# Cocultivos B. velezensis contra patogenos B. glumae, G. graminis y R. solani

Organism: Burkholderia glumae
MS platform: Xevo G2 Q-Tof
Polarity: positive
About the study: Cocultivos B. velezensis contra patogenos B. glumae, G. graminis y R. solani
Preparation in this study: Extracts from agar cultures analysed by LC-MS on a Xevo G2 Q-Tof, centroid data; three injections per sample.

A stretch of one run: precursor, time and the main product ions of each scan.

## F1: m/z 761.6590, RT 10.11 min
m/z,abundance %
70.0679,9
95.0873,7
107.0863,5
116.0733,67
140.1116,71
141.1172,7
149.0519,5
168.1163,8
185.1341,100
186.1346,11
203.1443,42
204.1515,9
229.1248,5
268.0111,6
281.0602,8
282.0552,13
326.9761,5
332.3033,7
342.0305,8
378.3078,63
379.3115,12
429.3541,8
447.3678,13
465.3788,97
466.3837,27
483.3871,35
484.3904,10
761.6553,32

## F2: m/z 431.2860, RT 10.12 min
m/z,abundance %
81.0461,2
83.0909,4
84.0676,4
85.0531,2
95.0929,4
99.0346,3
100.0865,2
107.0871,2
120.9808,5
123.0121,3
129.0702,2
134.0649,3
138.0677,7
138.9938,6
139.9877,3
147.0498,4
151.0919,2
158.9598,3
195.1592,2
200.9300,3
231.1220,3
266.0877,2
266.3040,3
270.8616,4
326.9623,2
326.9836,2
397.3456,3
431.2867,100

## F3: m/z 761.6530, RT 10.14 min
m/z,abundance %
88.0790,5
95.0883,7
116.0750,69
139.1294,7
140.1116,68
141.1164,11
147.0745,4
158.0842,6
167.1214,4
185.1331,100
186.1405,8
203.1441,37
204.1483,5
211.1099,5
229.1210,4
281.0556,8
283.0553,5
328.9729,4
342.0309,4
378.3111,60
379.3122,10
429.3538,5
447.3638,14
465.3791,95
466.3803,26
483.3882,40
484.3880,14
761.6514,37

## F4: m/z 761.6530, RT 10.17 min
m/z,abundance %
95.0885,12
109.1038,7
116.0750,62
139.1268,6
140.1114,86
147.0693,5
149.0454,7
150.0482,5
167.1225,7
185.1337,100
186.1362,8
203.1437,32
211.1113,5
229.1219,6
281.0580,11
282.0629,6
283.0550,5
341.0296,8
378.3100,53
379.3069,11
396.3200,5
429.3513,6
447.3600,6
465.3772,94
466.3817,27
483.3904,46
484.3880,8
761.6462,53

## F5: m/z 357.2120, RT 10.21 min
m/z,abundance %
60.0588,38
83.0880,41
93.0646,43
97.0680,100
103.0835,72
107.0888,40
115.0540,81
115.0623,43
119.0891,84
123.1156,79
132.9939,43
135.1178,78
143.0789,93
159.0811,40
160.0687,43
160.0828,76
183.1574,40
191.1523,69
197.7641,53
204.0402,43
235.1293,41
245.1357,43
257.1360,43
273.0183,48
274.2517,45
325.0016,50
326.9577,43
357.2119,43

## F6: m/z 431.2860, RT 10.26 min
m/z,abundance %
73.0498,3
80.0579,1
81.0479,2
83.0529,2
91.0527,3
95.0926,1
113.0411,2
120.9824,5
135.1266,2
138.0704,7
138.9930,10
145.0845,2
147.0927,1
147.1556,1
151.0859,2
168.0944,2
169.1133,1
177.1161,2
195.1299,2
206.8279,1
287.1676,34
288.1775,7
326.9863,2
327.9778,1
360.3592,1
384.9497,1
390.2998,2
431.2868,100

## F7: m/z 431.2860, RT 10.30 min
m/z,abundance %
91.0557,3
138.0693,1
151.0675,1
229.1242,3
245.1247,1
287.1693,40
288.1722,7
431.2867,100

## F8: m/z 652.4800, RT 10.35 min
m/z,abundance %
82.9908,25
91.0523,31
95.0851,30
106.0792,22
117.0802,22
121.1075,19
126.0311,19
126.0391,55
136.1310,19
137.1380,30
147.0671,19
151.1547,26
155.0901,25
163.1508,100
177.1656,24
191.1782,30
228.1348,19
270.2903,50
297.1274,45
301.2653,24
305.2708,19
458.1460,28
596.7380,42
609.4857,40
616.4800,60
634.4603,44
634.8699,21
650.9485,23

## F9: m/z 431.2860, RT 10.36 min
m/z,abundance %
120.9821,1
149.0278,1
229.1242,3
245.1232,1
247.1394,1
286.0304,1
287.1675,39
288.1701,4
289.1718,1
300.0439,1
326.9633,1
431.2841,100

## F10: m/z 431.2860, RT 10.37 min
m/z,abundance %
91.0589,3
120.9814,1
120.9917,1
137.0847,1
149.0293,3
150.0320,1
172.0568,1
198.0375,1
229.1285,3
238.0892,1
252.0775,1
266.0861,1
274.0716,1
286.0929,1
287.1695,41
288.1726,7
300.0622,1
304.0681,1
326.9713,1
431.2866,100

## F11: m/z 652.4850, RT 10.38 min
m/z,abundance %
82.9913,14
95.0883,25
113.0644,18
114.0925,16
126.0342,57
137.1454,22
141.1007,38
149.1354,60
159.1225,24
163.1607,15
188.1049,18
191.1832,27
203.1906,30
221.0838,27
222.1493,21
232.2148,16
233.2365,14
235.1291,24
270.2854,31
271.3033,17
283.2724,100
341.0227,50
347.3043,20
616.4554,27
634.4588,28
635.4606,20
650.9423,16
652.4902,31

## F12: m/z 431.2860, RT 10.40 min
m/z,abundance %
91.0573,2
121.0323,2
137.0859,2
138.9952,1
149.0282,19
150.0305,2
150.0927,1
171.0499,1
172.0577,1
224.0780,1
229.1229,2
238.0913,2
239.0956,1
249.0857,1
252.0710,3
258.0432,1
266.0875,6
274.0328,1
274.0690,4
276.0682,1
286.0345,4
287.1695,32
288.1725,5
300.0521,2
301.0493,3
302.0634,5
303.0724,1
431.2868,100
